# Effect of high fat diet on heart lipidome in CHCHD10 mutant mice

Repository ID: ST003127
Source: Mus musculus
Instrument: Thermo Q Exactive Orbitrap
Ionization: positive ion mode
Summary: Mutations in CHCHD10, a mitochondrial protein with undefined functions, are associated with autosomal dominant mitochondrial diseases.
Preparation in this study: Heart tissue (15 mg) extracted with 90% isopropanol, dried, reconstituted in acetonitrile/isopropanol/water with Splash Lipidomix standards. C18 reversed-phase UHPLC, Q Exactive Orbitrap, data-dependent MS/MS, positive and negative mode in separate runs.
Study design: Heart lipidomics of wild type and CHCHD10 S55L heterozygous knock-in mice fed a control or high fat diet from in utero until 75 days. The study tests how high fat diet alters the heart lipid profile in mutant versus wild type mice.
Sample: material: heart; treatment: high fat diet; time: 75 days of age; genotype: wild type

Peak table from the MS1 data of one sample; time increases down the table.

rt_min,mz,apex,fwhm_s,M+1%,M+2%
0.13,902.8171,4.1e5,6,62,-
0.13,904.8320,4.0e5,6,56,30
0.13,930.8477,3.5e5,6,61,-
0.13,928.8327,3.1e5,6,63,-
1.79,630.0707,4.0e5,5,-,-
1.81,608.0882,5.6e5,8,27,28
1.83,489.1137,2.6e6,6,19,-
1.83,786.1631,1.3e6,7,27,-
1.83,588.1094,1.3e6,7,15,-
1.83,276.1912,8.4e5,5,-,-
1.83,487.1157,7.0e5,7,25,-
1.85,696.1155,6.9e6,4,-,-
1.85,697.0974,4.6e6,4,-,-
1.85,399.1437,3.4e6,5,-,-
1.85,343.2334,2.4e6,6,16,-
1.85,308.0904,2.3e6,7,8,-
1.85,695.1318,1.6e6,5,-,-
1.85,301.1517,1.6e6,5,13,-
1.85,305.0466,1.4e6,6,-,-
1.85,338.0299,1.3e6,6,9,-
1.85,584.2045,1.2e6,5,-,-
1.85,369.2490,9.9e5,7,17,-
1.85,495.1592,9.0e5,5,-,-
1.85,719.0798,8.7e5,6,-,-
1.85,718.0964,8.6e5,5,-,-
1.85,364.0642,6.6e5,8,9,-
1.85,385.1282,6.1e5,5,-,-
1.85,538.1280,5.6e5,7,19,-
1.85,351.1577,5.5e5,5,-,-
1.85,613.1583,3.4e5,7,-,-
1.85,734.0666,3.3e5,6,-,-
1.85,340.2226,3.2e5,6,18,-
1.85,735.0481,3.1e5,5,-,-
1.87,369.2126,1.1e6,6,-,-
1.87,282.1191,9.4e5,5,-,-
1.87,261.1440,5.1e5,5,-,-
1.89,370.0516,3.5e6,8,12,-
1.89,371.0357,3.4e6,8,12,-
1.89,262.1280,2.8e6,16,-,-
1.89,284.1365,1.5e6,5,-,-
1.89,393.0174,7.1e5,6,-,-
1.89,392.0334,6.8e5,6,7,-
1.89,409.2707,4.5e5,10,-,-
1.89,300.0838,3.5e5,8,-,-
1.89,411.2958,3.2e5,5,-,-
1.89,268.1625,3.0e5,7,-,-
1.89,261.1262,2.9e5,9,-,-
1.91,387.0094,4.1e6,12,12,7
1.91,386.0254,3.9e6,8,11,6
1.91,265.1112,2.1e6,8,-,-
1.91,408.0074,1.9e6,6,-,-
1.91,408.9914,1.7e6,6,-,-
1.91,423.9813,1.4e6,6,-,-
1.91,274.8727,7.6e5,5,-,-
1.91,286.1046,7.1e5,5,-,-
1.91,446.9471,4.8e5,6,-,-
1.91,445.9633,4.6e5,5,-,-
1.91,330.0722,3.2e5,9,-,-
1.93,424.9652,1.2e6,7,-,-
1.93,401.1135,9.0e5,13,-,-
1.93,265.2117,9.0e5,5,-,-
1.93,323.2171,8.1e5,6,-,-
1.93,323.0833,7.4e5,3,-,-
1.93,353.8818,6.9e5,6,-,-
1.93,307.2221,6.4e5,6,-,-
1.93,251.1362,4.5e5,8,-,-
1.93,570.9780,4.1e5,3,-,-
1.93,443.0619,3.9e5,5,-,-
1.93,375.9855,3.6e5,12,-,-
1.93,376.0386,3.1e5,6,-,-
1.93,555.9874,2.9e5,5,-,-
1.95,332.2536,3.2e6,7,18,-
1.95,267.1100,2.9e6,9,16,-
1.95,285.1275,2.4e6,6,-,-
1.95,354.9843,1.4e6,6,-,-
1.95,369.9841,1.3e6,6,-,-
1.95,448.0979,1.3e6,5,-,-
1.95,422.8618,1.2e6,5,-,-
1.95,365.2275,1.0e6,7,-,-
1.95,285.8944,1.0e6,6,-,-
1.95,416.1967,1.0e6,6,-,-
1.95,354.0101,9.6e5,5,-,-
1.95,516.9803,8.2e5,5,-,-
1.95,385.9577,8.0e5,6,-,-
1.95,569.8587,8.0e5,5,-,-
1.95,406.8881,7.9e5,6,-,-
1.95,370.9581,7.7e5,6,-,-
1.95,534.0061,7.5e5,7,-,-
1.95,390.2590,7.4e5,8,-,-
1.95,269.9205,7.3e5,6,-,-
1.95,337.9078,6.7e5,5,-,-
1.95,549.9803,6.6e5,7,-,-
1.95,339.0106,6.6e5,6,-,-
1.95,432.1706,6.6e5,7,-,-
1.95,432.1241,6.3e5,3,-,-
1.95,424.8590,6.0e5,3,-,-
1.95,587.8305,6.0e5,3,-,-
1.95,397.0588,5.6e5,8,-,-
1.95,275.8657,5.4e5,6,-,-
1.95,496.0507,5.4e5,8,-,-
1.95,370.9679,4.8e5,6,-,-
1.95,464.0716,4.8e5,3,-,-
1.95,296.0194,4.6e5,9,-,-
1.95,259.8917,4.3e5,6,-,-
1.95,392.9494,4.3e5,5,-,-
1.95,439.0691,4.3e5,8,-,-
1.95,440.8335,4.2e5,3,-,-
1.95,408.9234,4.2e5,5,-,-
1.95,416.9166,4.2e5,6,-,-
1.95,301.1013,4.0e5,7,-,-
1.95,571.9612,3.9e5,7,-,-
1.95,335.0000,3.6e5,7,-,-
1.95,501.0064,3.5e5,3,-,-
1.95,386.9421,3.5e5,7,-,-
1.95,484.8625,3.1e5,5,-,-
1.95,511.0402,3.1e5,7,-,-
1.95,423.0955,3.1e5,9,-,-
1.95,369.8555,3.0e5,5,-,-
1.95,316.0542,3.0e5,8,-,-
1.95,321.8919,2.9e5,6,-,-
1.95,695.9918,2.9e5,5,-,-
1.97,364.9035,7.3e6,6,-,-
1.97,511.9001,4.3e6,6,-,-
1.97,332.9555,3.8e6,7,-,-
1.97,495.9260,3.3e6,6,-,-
1.97,317.0286,2.1e6,7,-,-
1.97,366.9010,2.0e6,6,-,-
1.97,527.8739,2.0e6,6,-,-
1.97,457.9702,1.9e6,6,-,-
1.97,489.9180,1.9e6,6,-,-
1.97,674.8702,1.8e6,6,-,-
1.97,636.9143,1.6e6,6,-,-
1.97,658.8963,1.6e6,5,-,-
1.97,350.9265,1.6e6,6,-,-
1.97,333.0024,1.6e6,7,-,-
1.97,420.0140,1.6e6,6,-,-
1.97,262.1643,1.6e6,10,13,-
1.97,442.0429,1.5e6,7,-,-
1.97,513.8976,1.5e6,5,-,-
1.97,479.9522,1.4e6,5,-,-
1.97,620.9406,1.3e6,5,-,-
1.97,652.8884,1.1e6,3,-,-
1.97,479.9990,1.1e6,6,-,-
1.97,464.0250,1.0e6,5,-,-
1.97,497.9230,9.4e5,5,-,-
1.97,529.8714,9.1e5,5,-,-
1.97,761.9274,8.8e5,5,-,-
1.97,614.9326,8.5e5,6,-,-
1.97,642.9228,8.4e5,5,-,-
1.97,432.2689,8.2e5,8,-,-
1.97,329.0252,8.2e5,7,-,-
1.97,676.8674,8.0e5,5,-,-
1.97,908.9251,7.4e5,3,-,-
1.97,783.9104,7.4e5,5,-,-
1.97,660.8932,7.4e5,5,-,-
1.97,690.8439,7.3e5,5,-,-
1.97,491.9155,7.1e5,5,-,-
1.97,532.9544,6.7e5,6,-,-
1.97,316.9816,6.6e5,5,-,-
1.97,301.0547,6.5e5,7,-,-
1.97,294.9999,6.4e5,6,-,-
1.97,626.9955,5.9e5,5,-,-
1.97,821.8671,5.9e5,5,-,-
1.97,805.8918,5.8e5,6,-,-
1.97,533.0220,5.2e5,6,-,-
1.97,823.8640,5.2e5,3,-,-
1.97,582.9845,5.0e5,5,-,-
1.97,334.9520,5.0e5,5,-,-
1.97,799.8839,5.0e5,5,-,-
1.97,589.0395,4.8e5,6,-,-
1.97,346.0464,4.7e5,9,-,-
1.97,714.0533,4.7e5,3,-,-
1.97,777.9033,4.6e5,5,-,-
1.97,457.0424,4.4e5,6,-,-
1.97,321.2014,4.4e5,6,-,-
1.97,432.8907,4.3e5,6,-,-
1.97,930.9096,4.2e5,5,-,-
1.97,642.9681,4.1e5,5,-,-
1.97,460.0140,4.1e5,5,-,-
1.97,892.9508,4.0e5,3,-,-
1.97,389.1785,3.9e5,7,-,-
1.97,763.9262,3.9e5,3,-,-
1.97,332.0281,3.7e5,5,-,-
1.97,548.9961,3.7e5,7,-,-
1.97,752.0088,3.7e5,5,-,-
1.97,946.8808,3.6e5,3,-,-
1.97,984.8359,3.6e5,3,-,-
1.97,441.9960,3.6e5,6,-,-
1.97,910.9230,3.6e5,8,-,-
1.97,279.0726,3.6e5,6,-,-
1.97,468.8882,3.5e5,7,-,-
1.97,459.9669,3.4e5,3,-,-
1.97,696.9758,3.4e5,7,-,-
1.97,279.1907,3.4e5,7,-,-
1.97,679.9503,3.2e5,5,-,-
1.97,872.9672,3.1e5,6,-,-
1.97,658.0361,3.0e5,5,-,-
1.97,544.1019,2.9e5,6,-,-
1.99,291.0693,4.8e6,7,9,-
1.99,414.0062,4.6e6,6,7,18
